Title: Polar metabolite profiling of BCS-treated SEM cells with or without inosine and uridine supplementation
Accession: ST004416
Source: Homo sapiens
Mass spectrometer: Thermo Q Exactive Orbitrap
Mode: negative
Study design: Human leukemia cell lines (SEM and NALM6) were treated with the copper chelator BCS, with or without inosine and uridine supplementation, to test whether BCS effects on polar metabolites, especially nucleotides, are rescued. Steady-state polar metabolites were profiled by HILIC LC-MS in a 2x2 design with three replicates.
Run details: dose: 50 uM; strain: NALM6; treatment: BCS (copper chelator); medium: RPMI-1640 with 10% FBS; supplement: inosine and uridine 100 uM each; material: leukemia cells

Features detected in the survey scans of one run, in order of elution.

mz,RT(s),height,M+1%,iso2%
466.974,765,7.6e4,-,-
481.064,765,5.2e4,-,-
593.977,765,4.0e4,-,-
229.959,766,1.3e6,8,-
143.000,766,1.2e6,5,-
167.000,766,1.6e5,-,-
138.969,766,1.0e5,-,-
265.020,766,8.4e4,-,-
265.056,766,5.8e4,-,-
346.042,766,5.1e4,-,-
425.003,766,4.4e4,-,-
187.099,766,4.2e4,-,-
140.984,767,2.9e5,-,-
396.970,767,1.7e5,-,-
185.970,767,1.6e5,-,-
132.032,767,5.3e4,-,-
100.012,767,5.3e4,-,-
505.064,767,5.0e4,-,-
213.005,767,4.5e4,-,-
317.052,767,4.3e4,-,-
185.046,767,4.0e4,-,-
417.068,767,3.4e4,-,-
393.049,767,3.2e4,-,-
205.000,768,1.6e5,-,-
388.945,768,1.5e5,-,-
113.979,768,1.5e5,-,-
567.065,768,7.7e4,-,-
351.021,768,6.2e4,-,-
101.061,768,5.7e4,-,-
193.025,768,5.3e4,-,-
426.022,768,3.5e4,-,-
143.977,769,1.1e6,4,5
295.885,769,1.6e5,-,-
584.977,769,9.9e4,-,-
332.063,769,6.6e4,-,-
277.020,769,5.6e4,-,-
205.036,769,5.0e4,-,-
279.036,769,4.8e4,-,-
221.155,769,4.6e4,-,-
659.092,769,4.4e4,-,-
192.031,769,3.8e4,-,-
186.005,769,3.7e4,-,-
235.046,769,3.5e4,-,-
307.031,770,4.9e5,18,-
85.004,770,4.5e4,-,-
261.966,770,4.2e4,-,-
178.016,770,4.0e4,-,-
336.058,770,3.6e4,-,-
586.992,772,5.6e4,-,-
118.006,772,5.5e4,-,-
136.966,772,5.5e4,-,-
373.022,773,1.3e5,-,-
591.084,773,1.1e5,-,-
520.061,773,9.2e4,-,-
97.029,773,3.7e4,-,-
128.984,773,3.6e4,-,-
276.987,774,9.3e4,-,-
291.981,774,8.3e4,-,-
186.989,774,5.8e4,-,-
406.031,774,5.1e4,-,-
194.928,774,4.0e4,-,-
210.042,774,3.4e4,-,-
145.016,775,1.6e6,6,-
99.009,775,6.9e5,-,-
389.017,775,1.4e5,-,-
151.053,775,4.9e4,-,-
246.953,775,4.3e4,-,-
257.925,775,3.3e4,-,-
292.978,776,2.8e5,-,-
83.014,776,2.4e5,-,-
370.955,776,2.3e5,-,-
170.995,776,7.5e4,-,-
388.017,776,7.0e4,-,-
361.022,776,5.2e4,-,-
359.025,776,3.5e4,-,-
104.036,776,3.4e4,-,-
367.052,778,5.9e5,12,-
365.036,778,2.1e5,-,-
72.993,778,1.6e5,-,-
142.016,778,7.0e4,-,-
448.933,778,6.6e4,-,-
125.997,778,5.2e4,-,-
180.977,778,5.2e4,-,-
116.008,778,5.0e4,-,-
113.037,778,4.8e4,-,-
128.037,779,1.5e6,-,-
369.959,779,6.1e4,-,-
363.021,779,5.7e4,-,-
131.000,779,5.6e4,-,-
189.041,779,5.4e4,-,-
207.031,779,5.2e4,-,-
162.014,779,4.4e4,-,-
337.058,779,4.2e4,-,-
215.001,779,4.2e4,-,-
217.036,780,1.1e5,-,-
210.993,780,8.2e4,-,-
164.036,780,4.8e4,-,-
173.958,780,4.6e4,-,-
353.037,780,4.1e4,-,-
117.021,781,8.0e5,7,-
